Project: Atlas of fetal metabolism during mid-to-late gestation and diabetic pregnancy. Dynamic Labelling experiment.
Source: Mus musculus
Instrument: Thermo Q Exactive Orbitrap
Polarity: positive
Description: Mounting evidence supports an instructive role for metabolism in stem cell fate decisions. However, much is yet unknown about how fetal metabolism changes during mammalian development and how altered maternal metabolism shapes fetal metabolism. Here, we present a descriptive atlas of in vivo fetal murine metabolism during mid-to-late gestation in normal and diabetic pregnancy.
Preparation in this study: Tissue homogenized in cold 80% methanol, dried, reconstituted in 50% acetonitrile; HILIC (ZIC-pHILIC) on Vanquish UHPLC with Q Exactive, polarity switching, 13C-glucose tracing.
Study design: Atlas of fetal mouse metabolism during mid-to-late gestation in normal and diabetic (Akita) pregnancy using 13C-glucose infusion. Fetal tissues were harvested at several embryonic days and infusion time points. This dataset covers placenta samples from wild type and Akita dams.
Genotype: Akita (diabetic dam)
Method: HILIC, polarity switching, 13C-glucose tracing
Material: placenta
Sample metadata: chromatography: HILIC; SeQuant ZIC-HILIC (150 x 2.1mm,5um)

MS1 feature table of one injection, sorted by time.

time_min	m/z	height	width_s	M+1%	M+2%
14.55	187.107	4.2e3	170	-	-
14.55	312.943	3.8e3	37	-	-
14.55	153.065	3.3e3	189	-	-
14.55	216.122	3.2e3	17	-	-
14.55	151.086	3.1e3	27	-	-
14.55	175.148	2.7e3	27	-	-
14.55	212.061	2.4e3	20	-	-
14.61	400.221	7.4e3	27	-	-
14.61	120.056	4.2e3	428	-	-
14.61	149.096	3.7e3	159	-	-
14.61	544.804	3.7e3	110	-	-
14.61	171.120	3.0e3	143	-	-
14.61	172.169	2.8e3	117	-	-
14.66	139.123	3.6e3	120	-	-
14.66	124.087	2.4e3	20	-	-
14.72	316.187	6.8e3	294	-	-
14.72	243.936	4.0e3	199	-	-
14.72	258.109	4.0e3	37	-	-
14.72	101.079	3.2e3	87	-	-
14.72	180.964	3.0e3	23	-	-
14.83	204.122	1.1e4	33	-	-
14.83	395.918	2.6e3	27	-	-
14.88	192.122	5.4e3	30	-	-
14.88	252.664	4.8e3	20	-	-
14.88	238.179	3.8e3	357	-	-
14.88	136.112	2.7e3	83	-	-
14.88	256.058	2.6e3	23	-	-
14.94	164.128	4.6e3	20	-	-
14.94	268.103	2.7e3	47	-	-
15.00	199.132	3.2e3	17	-	-
15.05	212.076	4.1e3	50	-	-
15.05	141.102	2.8e3	77	-	-
15.05	168.101	2.7e3	73	-	-
15.05	152.107	2.6e3	33	-	-
15.11	139.086	3.4e3	90	-	-
15.16	453.878	3.5e3	57	-	-
15.27	149.132	2.8e3	33	-	-
15.27	354.209	2.7e3	33	-	-
15.27	312.899	2.5e3	30	-	-
15.33	143.070	2.9e3	33	-	-
15.33	145.097	2.7e3	40	-	-
15.33	294.205	2.6e3	50	-	-
15.33	264.158	2.5e3	40	-	-
15.33	150.091	2.3e3	33	-	-
15.38	182.117	2.4e3	27	-	-
15.44	620.790	4.4e3	334	-	-
15.44	194.137	3.9e3	96	-	-
15.44	112.117	3.2e3	96	-	-
15.44	187.096	2.7e3	20	-	-
15.44	158.096	2.4e3	57	-	-
15.49	188.128	3.1e3	137	-	-
15.49	268.103	2.5e3	27	-	-
15.55	421.172	4.6e3	431	-	-
15.55	110.105	2.7e3	43	-	-
15.55	124.097	2.7e3	30	-	-
15.55	121.028	2.5e3	43	-	-
15.61	399.143	4.6e3	269	-	-
15.61	78.956	2.5e3	20	-	-
15.66	303.213	5.1e3	63	-	-
15.66	463.145	5.1e3	402	-	-
15.66	162.076	3.1e3	150	-	-
15.66	130.065	3.1e3	106	-	-
15.66	232.040	3.1e3	106	-	-
15.66	130.122	2.8e3	50	-	-
15.66	395.918	2.6e3	27	-	-
15.77	379.898	2.7e3	30	-	-
15.77	186.148	2.6e3	23	-	-
15.89	314.178	3.3e3	23	-	-
15.89	464.142	3.1e3	47	-	-
15.89	167.143	2.8e3	70	-	-
15.89	262.143	2.8e3	83	-	-
15.94	376.936	3.2e3	83	-	-
15.94	252.143	2.7e3	36	-	-
15.94	377.933	2.7e3	63	-	-
16.00	177.102	2.1e4	63	-	-
16.00	140.081	2.6e3	79	-	-
16.00	278.914	2.6e3	23	-	-
16.00	168.101	2.5e3	27	-	-
16.05	585.988	3.5e3	83	-	-
16.05	139.086	3.3e3	158	-	-
16.05	290.883	2.6e3	13	-	-
16.11	313.940	3.7e3	20	-	-
16.11	227.200	3.6e3	343	-	-
16.11	160.901	3.1e3	23	-	-
16.11	152.070	3.1e3	27	-	-
16.16	112.076	8.5e3	245	-	-
16.16	445.118	7.3e3	268	42	-
16.16	179.106	3.4e3	53	-	-
16.22	462.145	1.2e4	529	-	-
16.22	143.070	3.2e3	89	-	-
16.22	440.836	3.0e3	90	-	-
16.22	250.999	2.6e3	33	-	-
16.27	83.086	4.5e3	314	-	-
16.27	538.838	3.2e3	80	-	-
16.27	357.925	2.8e3	43	-	-
16.33	212.081	9.3e3	76	-	-
16.33	166.086	3.1e3	33	-	-
16.33	89.108	2.8e3	73	-	-
16.38	223.979	2.4e3	33	-	-
16.43	144.605	4.3e3	17	-	-
16.43	98.984	2.7e3	26	-	-
16.49	188.128	3.6e3	46	-	-
16.49	253.179	3.4e3	63	-	-
16.49	199.096	3.4e3	26	-	-
16.49	236.081	3.1e3	116	-	-
16.55	110.105	3.0e3	46	-	-
16.60	369.022	2.8e3	33	-	-
16.60	137.059	2.7e3	63	-	-
16.65	112.108	6.8e3	40	-	-
16.65	96.064	3.1e3	119	-	-
16.65	290.883	2.9e3	23	-	-
16.65	207.174	2.4e3	33	-	-
16.71	255.097	9.8e3	39	-	-
16.71	542.813	6.1e3	500	-	-
16.71	444.846	4.6e3	268	-	-
16.71	212.115	3.6e3	36	-	-
16.71	149.132	3.1e3	73	-	-
16.71	99.081	3.1e3	23	-	-
16.71	271.226	3.0e3	225	-	-
16.71	314.178	2.9e3	36	-	-
16.71	85.076	2.5e3	30	-	-
16.76	544.804	4.0e3	66	-	-
16.76	155.081	3.4e3	46	-	-
16.76	223.980	3.0e3	23	-	-
16.76	152.107	3.0e3	69	-	-
16.76	124.097	3.0e3	105	-	-
16.82	132.077	3.1e4	13	-	-
16.82	204.123	1.2e4	13	-	-
16.82	191.164	3.4e3	72	-	-
16.82	101.079	2.6e3	63	-	-
16.82	124.087	2.4e3	46	-	-
16.93	172.169	3.0e3	30	-	-
16.93	250.999	2.7e3	26	-	-
16.93	691.791	2.6e3	53	-	-
16.99	556.852	7.0e3	473	-	-
16.99	112.108	6.7e3	56	-	-
16.99	439.839	4.3e3	438	-	-
16.99	356.890	3.3e3	169	-	-
16.99	113.096	3.3e3	199	-	-
16.99	274.931	3.1e3	46	-	-
16.99	478.875	2.9e3	43	-	-
17.04	388.252	3.1e3	20	-	-
17.04	268.103	3.0e3	96	-	-
17.04	446.118	2.8e3	49	-	-
17.04	150.091	2.5e3	23	-	-
17.04	290.917	2.5e3	33	-	-
17.09	354.209	3.1e3	46	-	-
17.09	81.045	3.0e3	36	-	-
17.09	151.086	2.9e3	257	-	-
17.09	537.163	2.7e3	63	-	-
17.15	212.112	5.7e3	129	-	-
17.15	774.773	2.8e3	59	-	-
17.15	225.184	2.7e3	33	-	-
17.20	199.096	3.1e3	53	-	-
17.20	218.186	2.9e3	40	-	-
17.20	152.070	2.7e3	72	-	-
17.20	223.168	2.7e3	46	-	-
17.26	224.127	2.8e3	29	-	-
17.31	119.085	5.7e3	166	-	-
17.31	377.932	3.6e3	66	-	-
17.31	151.075	3.5e3	275	-	-
17.31	344.226	3.3e3	36	-	-
17.31	259.964	2.5e3	33	-	-
17.37	244.944	3.0e3	30	-	-
17.37	186.148	2.7e3	26	-	-
17.37	136.112	2.6e3	30	-	-
17.37	114.119	2.6e3	17	-	-
17.42	177.127	3.1e3	145	-	-
17.42	300.200	3.0e3	16	-	-
17.48	376.936	3.0e3	50	-	-
17.53	264.158	3.3e3	23	-	-
17.53	258.966	3.0e3	33	-	-
17.53	298.922	2.9e3	23	-	-
17.53	176.122	2.6e3	30	-	-
17.59	112.108	6.0e3	216	-	-
17.59	299.257	3.3e3	274	-	-
17.59	585.988	3.3e3	59	-	-
17.59	130.065	3.1e3	86	-	-
17.59	206.066	2.3e3	30	-	-
17.64	132.076	3.8e4	13	-	-
17.64	204.122	1.8e4	13	-	-
17.64	112.109	5.5e3	111	-	-
17.64	99.081	3.0e3	72	-	-
17.64	144.036	2.6e3	26	-	-
17.70	103.087	3.4e3	202	-	-
17.70	332.184	3.3e3	246	-	-
17.70	96.064	3.0e3	30	-	-
17.70	151.050	2.8e3	26	-	-
17.70	170.081	2.6e3	33	-	-
17.81	663.965	3.1e3	79	-	-
17.81	476.836	3.1e3	20	-	-
17.81	123.092	2.5e3	36	-	-
17.87	133.097	3.2e3	89	-	-
17.87	461.898	3.2e3	43	-	-
17.87	347.965	2.9e3	17	-	-
17.87	96.089	2.7e3	40	-	-
17.92	187.107	3.4e3	66	-	-
17.92	172.169	3.2e3	43	-	-
17.92	450.009	3.1e3	69	-	-
17.97	212.114	3.6e3	26	-	-
17.97	569.953	3.4e3	20	-	-
18.03	132.076	4.3e4	13	-	-
18.03	209.068	1.6e4	450	-	-
18.03	147.076	9.4e3	42	-	-
18.03	496.868	6.0e3	486	-	-
18.03	148.060	4.2e3	62	-	-
18.03	166.086	3.8e3	66	-	-
18.03	240.170	3.7e3	205	-	-
18.03	418.891	3.2e3	89	-	-
18.03	313.932	3.0e3	23	-	-
18.03	354.209	3.0e3	17	-	-
18.03	85.065	2.8e3	82	-	-
18.08	468.853	3.4e3	181	-	-
18.08	200.128	3.3e3	42	-	-
18.08	110.096	3.2e3	59	-	-
18.08	145.097	2.9e3	26	-	-
18.08	124.097	2.7e3	36	-	-
18.14	375.936	2.1e4	466	-	-
18.14	137.065	4.0e3	20	-	-
18.14	634.829	4.0e3	422	-	-
18.19	452.879	2.3e4	497	-	-
18.19	119.085	5.6e3	16	-	-
18.19	354.917	4.3e3	169	-	-
18.19	202.107	3.5e3	33	-	-
18.19	215.016	3.5e3	89	-	-
18.19	308.090	3.5e3	52	-	-
18.19	154.122	2.9e3	79	-	-
18.25	357.925	3.5e3	26	-	-
18.25	252.143	3.1e3	23	-	-
18.25	167.143	3.0e3	42	-	-
18.30	160.133	4.1e4	13	-	-
18.30	104.107	3.9e4	13	-	-
18.30	204.123	2.5e4	13	-	-
18.30	156.042	1.1e4	23	-	-
18.30	160.901	9.0e3	62	-	-
18.30	140.070	6.9e3	404	-	-
18.30	212.076	6.6e3	138	-	-
18.30	130.122	3.4e3	82	-	-
18.35	187.096	3.4e3	33	-	-
18.35	207.174	2.7e3	79	-	-
18.41	555.813	4.2e3	75	-	-
18.41	194.136	3.3e3	39	-	-
18.41	96.064	2.9e3	39	-	-
18.41	137.059	2.8e3	36	-	-
18.46	133.086	3.4e3	85	-	-
18.46	101.079	3.2e3	16	-	-
18.46	149.132	3.1e3	75	-	-
18.46	81.045	2.6e3	20	-	-
18.46	165.127	2.3e3	23	-	-
18.52	212.081	1.2e4	128	-	-
18.52	296.050	3.5e3	79	-	-
18.52	388.252	3.5e3	167	-	-
18.57	85.065	3.0e3	43	-	-
18.57	162.054	3.0e3	16	-	-
18.57	478.874	3.0e3	16	-	-
18.63	375.902	1.1e4	473	-	-
18.63	280.983	1.0e4	436	-	-
18.63	138.091	3.9e3	350	-	-
18.63	234.089	3.6e3	290	-	-
18.63	171.120	3.5e3	213	-	-
18.63	472.865	3.4e3	115	-	-
18.68	438.882	8.3e3	400	-	-
18.68	347.964	3.2e3	62	-	-
18.73	212.061	3.9e3	39	-	-
18.73	314.178	3.8e3	26	-	-
18.73	253.179	3.4e3	82	-	-
18.73	477.871	3.4e3	102	-	-
18.73	223.168	3.1e3	59	-	-
18.73	156.042	3.0e3	33	-	-
18.73	260.942	3.0e3	26	-	-
18.79	121.065	2.6e3	33	-	-
18.84	188.128	3.9e3	118	-	-
18.84	255.231	3.2e3	65	-	-
18.84	268.103	3.0e3	59	-	-
18.90	212.084	3.0e4	321	-	-
18.90	161.050	5.5e3	314	-	-
18.90	468.853	3.3e3	56	-	-
18.90	160.966	2.9e3	17	-	-
18.96	199.997	6.7e3	284	-	-
18.96	166.086	3.1e3	26	-	-
19.01	317.933	5.7e3	387	-	-
19.01	344.226	3.7e3	163	-	-
19.01	418.891	3.6e3	72	-	-
19.01	240.170	3.5e3	46	-	-
19.01	101.079	3.2e3	43	-	-
19.01	532.831	2.9e3	36	-	-
19.06	123.092	3.5e3	33	-	-
19.06	218.936	3.1e3	72	-	-
19.06	179.106	2.9e3	46	-	-
19.12	136.112	3.5e3	20	-	-
19.12	102.128	3.4e3	62	-	-
19.12	85.040	2.7e3	20	-	-
19.17	136.105	4.0e3	401	-	-
19.17	191.164	3.1e3	39	-	-
19.17	195.982	2.9e3	33	-	-
19.23	236.080	4.3e3	95	-	-
19.23	367.910	2.7e3	36	-	-
19.28	658.786	5.0e3	268	-	-
19.28	213.184	4.4e3	216	-	-
19.28	151.075	3.6e3	33	-	-
19.28	244.944	3.5e3	82	-	-
19.28	663.965	3.2e3	69	-	-
19.28	516.858	3.1e3	23	-	-
19.34	279.100	3.4e3	13	-	-
19.34	495.847	3.3e3	29	-	-
19.34	199.096	3.2e3	30	-	-
19.34	212.164	3.2e3	72	-	-
19.34	154.122	3.1e3	29	-	-
19.39	676.797	3.9e3	131	-	-
19.39	444.845	3.7e3	147	-	-
19.39	434.868	2.9e3	29	-	-
19.39	537.164	2.8e3	49	-	-
19.45	379.899	4.5e3	311	-	-
19.45	212.118	4.0e3	20	-	-
19.45	140.959	3.3e3	33	-	-
19.50	112.116	4.9e3	49	-	-
19.50	177.127	3.4e3	69	-	-
19.50	169.133	3.0e3	26	-	-
19.50	121.065	2.9e3	29	-	-
19.50	186.149	2.8e3	39	-	-
19.55	440.836	3.3e3	36	-	-
19.55	150.091	2.6e3	36	-	-
19.61	478.874	3.7e3	59	-	-
19.61	207.174	3.5e3	36	-	-
19.61	573.818	3.4e3	62	-	-
19.61	240.170	3.0e3	20	-	-
19.61	215.016	2.8e3	23	-	-
19.66	137.059	3.0e3	42	-	-
19.72	126.066	4.4e3	303	-	-
19.72	652.839	4.1e3	330	-	-
19.72	240.930	3.1e3	68	-	-
19.72	198.123	2.9e3	23	-	-
19.77	103.087	4.3e3	134	-	-
19.77	274.931	3.9e3	150	-	-
19.77	241.216	3.7e3	29	-	-
19.77	197.117	3.3e3	184	-	-
19.83	213.123	3.5e3	226	-	-
19.83	133.086	3.2e3	39	-	-
19.83	298.922	3.1e3	95	-	-
19.83	259.964	3.1e3	36	-	-
19.88	215.102	4.1e3	105	-	-
19.88	155.081	4.1e3	203	-	-
19.88	175.997	2.9e3	56	-	-
19.88	213.148	2.5e3	29	-	-
19.93	112.116	4.4e3	29	-	-
19.93	152.070	3.6e3	39	-	-
19.93	188.128	3.1e3	33	-	-
19.93	198.016	3.0e3	42	-	-
19.99	244.944	4.5e3	160	-	-
20.04	212.108	1.4e4	180	-	-
20.04	191.053	4.9e3	523	-	-
20.04	268.103	3.8e3	85	-	-
20.04	140.107	3.3e3	42	-	-
20.04	187.096	3.2e3	36	-	-
20.04	249.184	2.8e3	26	-	-
20.10	253.179	3.0e3	46	-	-
20.21	251.054	1.1e4	426	-	-
20.21	290.917	5.1e3	268	-	-
20.21	262.143	4.1e3	350	-	-
20.21	223.096	3.4e3	20	-	-
20.21	102.128	3.3e3	26	-	-
20.26	376.899	8.7e3	370	-	-
20.26	401.246	4.4e3	372	-	-
20.26	156.042	2.8e3	23	-	-
20.31	353.933	3.7e3	203	-	-
20.31	138.963	3.6e3	36	-	-
20.31	85.076	3.4e3	55	-	-
20.31	130.122	3.2e3	52	-	-
20.37	221.016	1.3e4	426	-	-
20.37	149.132	3.1e3	26	-	-
20.37	177.127	3.0e3	23	-	-
20.37	223.168	3.0e3	26	-	-
20.42	209.059	4.0e3	23	-	-
20.42	709.795	2.7e3	19	-	-
20.48	277.957	9.1e3	317	-	-
20.48	810.739	7.2e3	264	-	-
20.48	199.000	5.8e3	333	-	-
20.48	186.045	5.3e3	255	-	-
20.48	87.044	4.5e3	600	-	-
20.48	663.965	3.5e3	104	-	-
20.48	370.184	2.7e3	29	-	-
20.53	468.852	4.3e3	52	-	-
20.53	85.065	3.9e3	42	-	-
20.53	391.959	3.6e3	33	-	-
20.53	477.870	3.4e3	59	-	-
20.53	85.040	3.3e3	78	-	-
20.53	162.054	3.2e3	59	-	-
20.53	313.933	2.9e3	49	-	-
20.58	175.090	4.2e3	143	-	-
20.58	555.813	3.9e3	72	-	-
20.58	367.910	3.7e3	78	-	-
20.58	299.257	3.5e3	143	-	-
20.58	556.811	3.1e3	29	-	-
20.58	140.013	2.8e3	39	-	-
20.64	274.993	2.0e4	337	-	-
20.64	234.951	9.5e3	169	-	-
20.64	212.074	6.1e3	97	-	-
20.64	275.922	4.5e3	242	-	-
20.64	141.102	4.1e3	199	-	-
20.64	676.797	4.0e3	95	-	-
